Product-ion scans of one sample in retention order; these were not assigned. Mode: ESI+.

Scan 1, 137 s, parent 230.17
{70.17 (4); 97.13 (10); 110.17 (3); 124.14 (12); 126.16 (79); 138.15 (9); 140.17 (18); 145.05 (4); 198.15 (100); 230.17 (24)}

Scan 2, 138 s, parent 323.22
{70.17 (4); 116.14 (19); 134.16 (9); 136.18 (12); 164.16 (14); 178.17 (48); 210.12 (100); 232.10 (12); 251.21 (82); 323.21 (25)}

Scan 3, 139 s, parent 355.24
{126.16 (9); 134.16 (2); 136.18 (2); 148.17 (7); 150.15 (4); 164.16 (18); 166.17 (5); 176.16 (7); 178.17 (16); 180.15 (6); 182.16 (2); 194.16 (4); 198.16 (3); 249.19 (17); 251.21 (11); 267.20 (2); 295.22 (7); 355.24 (100)}

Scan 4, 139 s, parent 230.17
{70.17 (4); 87.13 (5); 97.13 (8); 110.17 (3); 124.14 (9); 126.16 (82); 140.17 (18); 142.15 (4); 198.16 (100); 212.17 (10); 230.17 (22)}

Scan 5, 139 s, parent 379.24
{82.16 (2); 138.15 (82); 154.14 (13); 210.15 (100); 242.17 (90); 379.23 (25)}

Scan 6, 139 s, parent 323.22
{70.17 (4); 116.14 (21); 134.16 (9); 136.18 (11); 164.16 (15); 178.17 (52); 210.12 (100); 232.10 (14); 251.21 (73); 323.22 (25)}

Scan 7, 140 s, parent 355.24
{126.16 (14); 134.16 (4); 138.15 (3); 148.17 (8); 164.16 (20); 166.17 (8); 176.16 (12); 178.17 (19); 180.15 (8); 194.16 (5); 198.16 (3); 231.18 (3); 249.19 (20); 251.21 (11); 267.20 (3); 295.22 (7); 337.23 (4); 355.24 (100)}

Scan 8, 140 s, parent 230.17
{70.17 (4); 84.17 (2); 87.13 (4); 97.13 (8); 124.14 (10); 126.16 (81); 140.17 (16); 145.05 (4); 198.15 (100); 212.17 (11); 230.17 (25)}

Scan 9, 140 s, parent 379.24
{96.16 (3); 138.15 (73); 154.14 (11); 210.15 (99); 242.17 (100); 379.24 (23)}

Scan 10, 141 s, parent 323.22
{70.17 (3); 116.14 (16); 126.16 (6); 135.17 (5); 136.18 (9); 164.16 (12); 178.17 (41); 182.16 (3); 210.12 (100); 232.10 (12); 251.21 (60); 323.22 (21)}

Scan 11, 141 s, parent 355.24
{123.15 (4); 126.16 (13); 134.16 (4); 148.17 (10); 150.15 (5); 151.13 (4); 164.16 (22); 166.17 (5); 176.16 (13); 178.17 (20); 180.15 (8); 194.16 (7); 198.16 (4); 249.19 (22); 251.21 (13); 267.20 (4); 295.22 (8); 355.24 (100)}

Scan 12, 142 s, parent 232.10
{97.13 (4); 126.16 (43); 140.17 (12); 145.05 (5); 198.16 (46); 230.17 (10); 232.10 (100)}

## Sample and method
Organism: Streptomyces sp.
Material: culture supernatant and cell pellet extract
Medium: SM10
Strain: SCSIO 001680 (strain 63)
Time: 12 days
Method: positive mode LC-MS/MS
Data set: Streptomyces sp. SCSIO 001680 associated with nudibranch
Keywords: streptomyces metablom
